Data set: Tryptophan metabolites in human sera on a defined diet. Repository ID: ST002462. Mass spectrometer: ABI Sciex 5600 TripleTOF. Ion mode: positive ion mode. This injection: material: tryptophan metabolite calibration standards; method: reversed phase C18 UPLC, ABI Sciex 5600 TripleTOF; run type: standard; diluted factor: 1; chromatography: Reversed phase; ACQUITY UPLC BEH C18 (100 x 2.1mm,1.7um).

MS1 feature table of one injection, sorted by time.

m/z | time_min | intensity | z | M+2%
257.279 | 2.49 | 9.7e1 | - | -
255.262 | 2.49 | 9.7e1 | - | -
86.103 | 2.49 | 9.4e1 | - | -
81.944 | 2.49 | 9.1e1 | - | -
108.053 | 2.49 | 8.4e1 | - | -
139.089 | 2.49 | 6.6e1 | - | -
69.999 | 2.53 | 2.1e2 | - | -
242.284 | 2.53 | 1.0e2 | - | -
68.999 | 2.53 | 8.5e1 | - | -
105.967 | 2.57 | 1.8e2 | - | -
144.999 | 2.57 | 1.7e2 | - | -
170.098 | 2.57 | 1.5e2 | - | -
177.074 | 2.57 | 1.5e2 | - | -
102.021 | 2.57 | 1.5e2 | - | -
253.985 | 2.57 | 1.4e2 | - | -
129.068 | 2.57 | 1.4e2 | - | -
94.073 | 2.57 | 1.4e2 | - | -
85.107 | 2.57 | 1.1e2 | - | -
153.108 | 2.57 | 1.0e2 | - | -
189.886 | 2.57 | 9.5e1 | - | -
82.020 | 2.57 | 8.2e1 | - | -
107.059 | 2.57 | 6.7e1 | - | -
278.945 | 2.61 | 1.2e2 | - | -
213.912 | 2.61 | 8.9e1 | - | -
188.113 | 2.61 | 8.4e1 | - | -
177.108 | 2.61 | 8.1e1 | - | -
179.126 | 2.61 | 8.0e1 | - | -
163.128 | 2.61 | 7.9e1 | - | -
260.967 | 2.61 | 7.9e1 | - | -
156.118 | 2.65 | 7.0e1 | - | -
168.085 | 2.65 | 6.7e1 | - | -
183.950 | 2.65 | 5.4e1 | - | -
205.111 | 2.69 | 2.3e2 | - | -
247.920 | 2.69 | 1.4e2 | - | -
224.093 | 2.69 | 7.4e1 | - | -
206.972 | 2.69 | 5.7e1 | - | -
141.999 | 2.72 | 9.5e1 | - | -
125.110 | 2.76 | 6.9e1 | - | -
290.891 | 2.80 | 8.1e1 | - | -
164.091 | 2.80 | 7.4e1 | - | -
267.019 | 2.80 | 6.2e1 | - | -
147.039 | 2.80 | 5.1e1 | - | -
133.042 | 2.80 | 4.7e1 | - | -
145.063 | 2.84 | 2.1e2 | - | -
383.346 | 2.84 | 1.8e2 | - | -
160.980 | 2.84 | 1.7e2 | - | -
211.131 | 2.84 | 1.4e2 | - | -
237.969 | 2.84 | 1.2e2 | - | -
171.166 | 2.84 | 1.2e2 | - | -
197.933 | 2.84 | 1.1e2 | - | -
170.136 | 2.84 | 9.9e1 | - | -
170.102 | 2.84 | 9.4e1 | - | -
225.152 | 2.84 | 8.3e1 | - | -
187.944 | 2.84 | 8.1e1 | - | -
100.050 | 2.84 | 8.0e1 | - | -
135.093 | 2.84 | 7.4e1 | - | -
185.982 | 2.84 | 6.3e1 | - | -
117.066 | 2.84 | 5.5e1 | - | -
247.924 | 2.88 | 1.1e2 | - | -
227.165 | 2.92 | 1.1e2 | - | -
210.961 | 2.92 | 9.2e1 | - | -
157.100 | 2.95 | 1.1e2 | - | -
56.945 | 2.95 | 5.5e1 | - | -
150.043 | 2.95 | 5.4e1 | - | -
91.061 | 2.99 | 2.3e2 | - | -
220.206 | 2.99 | 2.3e2 | - | -
260.970 | 2.99 | 2.2e2 | - | -
187.081 | 2.99 | 2.1e2 | - | -
371.361 | 2.99 | 1.9e2 | - | -
171.098 | 2.99 | 1.8e2 | - | -
121.114 | 2.99 | 1.7e2 | - | -
260.918 | 2.99 | 1.7e2 | - | -
143.096 | 2.99 | 1.6e2 | - | -
184.118 | 2.99 | 1.6e2 | - | -
195.196 | 2.99 | 1.6e2 | - | -
155.988 | 2.99 | 1.6e2 | - | -
116.984 | 2.99 | 1.5e2 | - | -
215.997 | 2.99 | 1.5e2 | - | -
230.916 | 2.99 | 1.5e2 | - | -
230.130 | 2.99 | 1.5e2 | - | -
271.296 | 2.99 | 1.5e2 | - | -
355.120 | 2.99 | 1.4e2 | - | -
367.350 | 2.99 | 1.4e2 | - | -
131.131 | 2.99 | 1.4e2 | - | -
179.945 | 2.99 | 1.3e2 | - | -
138.070 | 2.99 | 1.3e2 | - | -
212.117 | 2.99 | 1.3e2 | - | -
158.135 | 2.99 | 1.3e2 | - | -
95.056 | 2.99 | 1.3e2 | - | -
112.086 | 2.99 | 1.2e2 | - | -
146.971 | 2.99 | 1.2e2 | - | -
141.997 | 2.99 | 1.2e2 | - | -
111.055 | 2.99 | 1.1e2 | - | -
135.940 | 2.99 | 1.1e2 | - | -
143.948 | 2.99 | 1.1e2 | - | -
137.109 | 2.99 | 1.0e2 | - | -
165.108 | 2.99 | 1.0e2 | - | -
127.124 | 2.99 | 1.0e2 | - | -
143.005 | 2.99 | 9.6e1 | - | -
144.080 | 2.99 | 8.5e1 | - | -
114.065 | 2.99 | 7.7e1 | - | -
87.931 | 2.99 | 7.2e1 | - | -
122.071 | 2.99 | 7.1e1 | - | -
215.917 | 2.99 | 7.1e1 | - | -
111.091 | 2.99 | 6.8e1 | - | -
161.113 | 2.99 | 6.7e1 | - | -
186.135 | 2.99 | 6.6e1 | - | -
185.210 | 2.99 | 6.6e1 | - | -
184.982 | 2.99 | 6.6e1 | - | -
137.978 | 2.99 | 5.7e1 | - | -
88.083 | 2.99 | 4.5e1 | - | -
125.978 | 3.03 | 1.9e2 | - | -
98.069 | 3.03 | 8.8e1 | - | -
125.073 | 3.03 | 8.1e1 | - | -
129.966 | 3.03 | 6.4e1 | - | -
239.263 | 3.03 | 5.9e1 | - | -
158.482 | 3.03 | 5.2e1 | - | -
160.981 | 3.07 | 1.8e2 | - | -
104.018 | 3.07 | 1.1e2 | - | -
132.114 | 3.07 | 8.8e1 | - | -
111.127 | 3.07 | 6.4e1 | - | -
81.944 | 3.07 | 5.5e1 | - | -
71.054 | 3.11 | 6.7e1 | - | -
240.208 | 3.11 | 6.5e1 | - | -
169.116 | 3.15 | 1.4e2 | - | -
173.999 | 3.15 | 1.4e2 | - | -
223.932 | 3.15 | 1.4e2 | - | -
115.063 | 3.15 | 1.1e2 | - | -
162.990 | 3.15 | 1.1e2 | - | -
123.129 | 3.15 | 9.8e1 | - | -
139.090 | 3.15 | 9.5e1 | - | -
163.014 | 3.15 | 9.4e1 | - | -
154.102 | 3.15 | 9.1e1 | - | -
244.914 | 3.15 | 8.0e1 | - | -
166.104 | 3.15 | 7.6e1 | - | -
197.113 | 3.15 | 7.2e1 | - | -
173.979 | 3.15 | 5.8e1 | - | -
99.089 | 3.15 | 5.5e1 | - | -
225.284 | 3.18 | 2.0e2 | - | -
246.891 | 3.18 | 1.9e2 | - | -
270.312 | 3.18 | 1.5e2 | - | -
103.966 | 3.18 | 1.3e2 | - | -
223.090 | 3.18 | 9.2e1 | - | -
297.293 | 3.18 | 8.3e1 | - | -
87.051 | 3.18 | 8.0e1 | - | -
242.919 | 3.18 | 7.6e1 | - | -
85.035 | 3.18 | 6.8e1 | - | -
267.019 | 3.18 | 6.1e1 | - | -
120.092 | 3.18 | 5.2e1 | - | -
108.971 | 3.22 | 9.0e1 | - | -
189.148 | 3.22 | 8.0e1 | - | -
145.062 | 3.26 | 2.1e2 | - | -
195.142 | 3.26 | 2.1e2 | - | -
90.515 | 3.26 | 1.9e2 | - | -
113.045 | 3.26 | 1.6e2 | - | -
137.075 | 3.26 | 1.2e2 | - | -
217.028 | 3.26 | 1.2e2 | - | -
209.964 | 3.26 | 1.1e2 | - | -
181.113 | 3.26 | 1.0e2 | - | -
201.031 | 3.26 | 9.3e1 | - | -
68.998 | 3.26 | 9.1e1 | - | -
221.179 | 3.26 | 8.8e1 | - | -
144.998 | 3.26 | 8.3e1 | - | -
114.067 | 3.26 | 7.1e1 | - | -
133.115 | 3.26 | 6.5e1 | - | -
57.938 | 3.26 | 6.3e1 | - | -
175.058 | 3.26 | 6.2e1 | - | -
104.964 | 3.26 | 6.2e1 | - | -
121.076 | 3.26 | 6.2e1 | - | -
128.045 | 3.26 | 6.0e1 | - | -
72.085 | 3.26 | 5.9e1 | - | -
70.070 | 3.26 | 5.4e1 | - | -
83.066 | 3.26 | 5.1e1 | - | -
115.051 | 3.30 | 8.4e1 | - | -
172.154 | 3.30 | 7.7e1 | - | -
97.072 | 3.34 | 8.4e1 | - | -
77.946 | 3.34 | 5.4e1 | - | -
127.123 | 3.34 | 5.3e1 | - | -
116.984 | 3.38 | 2.0e2 | - | -
122.092 | 3.38 | 1.7e2 | - | -
185.947 | 3.38 | 1.7e2 | - | -
158.019 | 3.38 | 1.7e2 | - | -
179.004 | 3.38 | 1.6e2 | - | -
156.118 | 3.38 | 1.6e2 | - | -
133.943 | 3.38 | 1.6e2 | - | -
278.943 | 3.38 | 1.4e2 | - | -
135.058 | 3.38 | 1.4e2 | - | -
192.971 | 3.38 | 1.3e2 | - | -
261.176 | 3.38 | 1.1e2 | - | -
198.099 | 3.38 | 1.1e2 | - | -
235.972 | 3.38 | 7.8e1 | - | -
155.122 | 3.38 | 7.6e1 | - | -
156.082 | 3.38 | 7.0e1 | - | -
243.151 | 3.38 | 6.3e1 | - | -
102.963 | 3.41 | 1.6e2 | - | -
125.108 | 3.41 | 7.8e1 | - | -
130.021 | 3.41 | 5.6e1 | - | -
79.004 | 3.45 | 2.3e2 | - | -
173.099 | 3.45 | 2.3e2 | - | -
151.129 | 3.45 | 2.1e2 | - | -
163.128 | 3.45 | 2.1e2 | - | -
212.906 | 3.45 | 2.0e2 | - | -
138.994 | 3.45 | 2.0e2 | - | -
245.911 | 3.45 | 2.0e2 | - | -
108.090 | 3.45 | 2.0e2 | - | -
163.093 | 3.45 | 1.9e2 | - | -
183.096 | 3.45 | 1.9e2 | - | -
116.938 | 3.45 | 1.9e2 | - | -
290.894 | 3.45 | 1.8e2 | - | -
155.019 | 3.45 | 1.7e2 | - | -
147.040 | 3.45 | 1.6e2 | - | -
146.947 | 3.45 | 1.6e2 | - | -
257.277 | 3.45 | 1.5e2 | - | -
101.068 | 3.45 | 1.4e2 | - | -
260.967 | 3.45 | 1.4e2 | - | -
136.034 | 3.45 | 1.1e2 | - | -
301.926 | 3.45 | 1.1e2 | - | -
127.065 | 3.45 | 9.7e1 | - | -
216.150 | 3.45 | 9.5e1 | - | -
207.197 | 3.45 | 9.3e1 | - | -
160.114 | 3.45 | 8.1e1 | - | -
127.092 | 3.45 | 7.3e1 | - | -
107.095 | 3.45 | 6.7e1 | - | -
105.080 | 3.45 | 6.6e1 | - | -
159.132 | 3.45 | 5.4e1 | - | -
141.108 | 3.49 | 7.4e1 | - | -
186.134 | 3.57 | 7.5e1 | - | -
276.942 | 3.61 | 1.1e2 | - | -
144.973 | 3.61 | 9.2e1 | - | -
197.985 | 3.61 | 8.6e1 | - | -
227.166 | 3.61 | 7.7e1 | - | -
234.890 | 3.61 | 7.6e1 | - | -
225.938 | 3.61 | 6.5e1 | - | -
111.126 | 3.61 | 6.3e1 | - | -
185.113 | 3.64 | 1.4e2 | - | -
223.933 | 3.64 | 1.2e2 | - | -
209.965 | 3.64 | 1.1e2 | - | -
201.097 | 3.64 | 8.8e1 | - | -
163.016 | 3.64 | 7.9e1 | - | -
168.124 | 3.64 | 7.3e1 | - | -
189.150 | 3.64 | 4.7e1 | - | -
158.018 | 3.68 | 1.2e2 | - | -
217.029 | 3.68 | 1.1e2 | - | -
176.998 | 3.68 | 1.1e2 | - | -
137.080 | 3.68 | 9.8e1 | - | -
199.127 | 3.68 | 9.2e1 | - | -
259.920 | 3.68 | 9.2e1 | - | -
224.096 | 3.68 | 6.1e1 | - | -
188.112 | 3.68 | 5.7e1 | - | -
128.045 | 3.68 | 5.6e1 | - | -
148.990 | 3.68 | 5.3e1 | - | -
200.152 | 3.68 | 5.2e1 | - | -
142.101 | 3.68 | 5.2e1 | - | -
147.060 | 3.68 | 5.1e1 | - | -
69.939 | 3.68 | 4.3e1 | - | -
187.980 | 3.72 | 1.7e2 | - | -
145.065 | 3.72 | 1.7e2 | - | -
74.065 | 3.72 | 1.3e2 | - | -
354.366 | 3.72 | 1.2e2 | - | -
234.118 | 3.72 | 9.3e1 | - | -
151.092 | 3.72 | 9.1e1 | - | -
199.015 | 3.72 | 8.6e1 | - | -
108.054 | 3.72 | 8.5e1 | - | -
127.986 | 3.72 | 8.3e1 | - | -
113.143 | 3.72 | 7.0e1 | - | -
153.108 | 3.76 | 1.2e2 | - | -
184.983 | 3.76 | 8.4e1 | - | -
188.077 | 3.76 | 8.3e1 | - | -
263.895 | 3.76 | 5.8e1 | - | -
146.075 | 3.76 | 5.1e1 | - | -
245.914 | 3.80 | 1.5e2 | - | -
179.127 | 3.80 | 1.4e2 | - | -
186.005 | 3.80 | 1.1e2 | - | -
132.975 | 3.80 | 1.1e2 | - | -
253.212 | 3.80 | 8.7e1 | - | -
141.998 | 3.80 | 8.7e1 | - | -
156.118 | 3.80 | 6.4e1 | - | -
137.112 | 3.80 | 6.2e1 | - | -
128.121 | 3.80 | 5.6e1 | - | -
102.963 | 3.87 | 1.7e2 | - | -
237.968 | 3.87 | 8.4e1 | - | -
156.082 | 3.87 | 5.8e1 | - | -
181.104 | 3.91 | 1.7e2 | - | -
225.942 | 3.91 | 7.4e1 | - | -
70.070 | 3.95 | 5.2e1 | - | -
84.003 | 3.99 | 1.9e2 | - | -
70.997 | 3.99 | 1.5e2 | - | -
124.098 | 3.99 | 1.2e2 | - | -
56.053 | 3.99 | 1.1e2 | - | -
268.136 | 3.99 | 9.2e1 | - | -
154.104 | 3.99 | 9.2e1 | - | -
101.070 | 3.99 | 9.1e1 | - | -
68.998 | 3.99 | 9.0e1 | - | -
193.939 | 3.99 | 8.4e1 | - | -
74.943 | 3.99 | 8.3e1 | - | -
72.086 | 3.99 | 6.2e1 | - | -
80.030 | 3.99 | 6.0e1 | - | -
136.127 | 3.99 | 4.8e1 | - | -
135.131 | 3.99 | 3.7e1 | - | -
158.171 | 4.03 | 2.2e2 | - | -
85.001 | 4.03 | 1.8e2 | - | -
176.997 | 4.03 | 1.7e2 | - | -
125.977 | 4.03 | 1.7e2 | - | -
145.064 | 4.03 | 1.7e2 | - | -
167.124 | 4.03 | 1.6e2 | - | -
217.030 | 4.03 | 1.5e2 | - | -
79.004 | 4.03 | 1.4e2 | - | -
166.105 | 4.03 | 1.1e2 | - | -
87.051 | 4.03 | 1.1e2 | - | -
170.099 | 4.03 | 1.0e2 | - | -
87.932 | 4.03 | 8.7e1 | - | -
75.049 | 4.03 | 8.0e1 | - | -
171.166 | 4.03 | 7.4e1 | - | -
238.962 | 4.03 | 7.2e1 | - | -
177.076 | 4.03 | 6.9e1 | - | -
176.034 | 4.03 | 5.5e1 | - | -
215.994 | 4.14 | 1.2e2 | - | -
88.083 | 4.14 | 5.7e1 | - | -
209.964 | 4.18 | 1.4e2 | - | -
213.912 | 4.18 | 1.3e2 | - | -
371.363 | 4.18 | 1.3e2 | - | -
234.890 | 4.18 | 1.2e2 | - | -
232.142 | 4.18 | 8.1e1 | - | -
173.980 | 4.18 | 7.4e1 | - | -
303.921 | 4.22 | 2.2e2 | - | -
192.160 | 4.22 | 1.9e2 | - | -
99.958 | 4.22 | 1.3e2 | - | -
125.980 | 4.22 | 1.3e2 | - | -
258.130 | 4.22 | 1.2e2 | - | -
245.885 | 4.22 | 1.1e2 | - | -
253.984 | 4.22 | 1.1e2 | - | -
144.996 | 4.22 | 8.0e1 | - | -
84.952 | 4.22 | 6.6e1 | - | -
104.967 | 4.22 | 5.7e1 | - | -
279.129 | 4.26 | 2.2e2 | - | -
91.061 | 4.26 | 2.2e2 | - | -
220.138 | 4.26 | 2.1e2 | - | -
101.949 | 4.26 | 2.0e2 | - | -
90.515 | 4.26 | 2.0e2 | - | -
199.132 | 4.26 | 2.0e2 | - | -
171.098 | 4.26 | 1.8e2 | - | -
139.976 | 4.26 | 1.8e2 | - | -
138.001 | 4.26 | 1.8e2 | - | -
141.996 | 4.26 | 1.7e2 | - | -
128.080 | 4.26 | 1.7e2 | - | -
143.950 | 4.26 | 1.7e2 | - | -
372.155 | 4.26 | 1.6e2 | - | -
111.091 | 4.26 | 1.6e2 | - | -
165.080 | 4.26 | 1.6e2 | - | -
358.246 | 4.26 | 1.6e2 | - | -
196.935 | 4.26 | 1.6e2 | - | -
194.140 | 4.26 | 1.6e2 | - | -
147.060 | 4.26 | 1.5e2 | - | -
96.052 | 4.26 | 1.5e2 | - | -
143.096 | 4.26 | 1.5e2 | - | -
235.234 | 4.26 | 1.5e2 | - | -
235.197 | 4.26 | 1.5e2 | - | -
132.976 | 4.26 | 1.4e2 | - | -
174.001 | 4.26 | 1.3e2 | - | -
183.122 | 4.26 | 1.2e2 | - | -
208.123 | 4.26 | 1.2e2 | - | -
197.103 | 4.26 | 1.2e2 | - | -
141.107 | 4.26 | 1.2e2 | - | -
116.081 | 4.26 | 1.1e2 | - | -
260.970 | 4.26 | 1.1e2 | - | -
138.069 | 4.26 | 1.1e2 | - | -
132.115 | 4.26 | 9.6e1 | - | -
111.127 | 4.26 | 8.8e1 | - | -
210.960 | 4.26 | 8.7e1 | - | -
373.152 | 4.26 | 8.1e1 | - | -
207.198 | 4.26 | 8.0e1 | - | -
109.039 | 4.26 | 8.0e1 | - | -
127.986 | 4.26 | 7.0e1 | - | -
133.962 | 4.26 | 6.5e1 | - | -
127.089 | 4.26 | 6.3e1 | - | -
137.003 | 4.26 | 4.9e1 | - | -
155.096 | 4.30 | 1.5e2 | - | -
176.031 | 4.30 | 6.6e1 | - | -
123.092 | 4.30 | 6.5e1 | - | -
190.014 | 4.30 | 5.7e1 | - | -
190.127 | 4.30 | 5.1e1 | - | -
158.134 | 4.33 | 1.8e2 | - | -
195.196 | 4.33 | 1.6e2 | - | -
305.197 | 4.33 | 1.5e2 | - | -
116.983 | 4.33 | 1.2e2 | - | -
186.006 | 4.33 | 1.2e2 | - | -
158.020 | 4.33 | 1.2e2 | - | -
131.964 | 4.33 | 1.2e2 | - | -
221.180 | 4.33 | 1.1e2 | - | -
191.126 | 4.33 | 9.9e1 | - | -
113.071 | 4.33 | 9.2e1 | - | -
198.100 | 4.33 | 8.7e1 | - | -
160.113 | 4.33 | 8.3e1 | - | -
139.088 | 4.33 | 8.1e1 | - | -
128.044 | 4.33 | 7.0e1 | - | -
56.945 | 4.33 | 6.3e1 | - | -
105.080 | 4.33 | 4.5e1 | - | -
161.113 | 4.37 | 8.5e1 | - | -
197.148 | 4.37 | 7.4e1 | - | -
273.203 | 4.37 | 7.2e1 | - | -
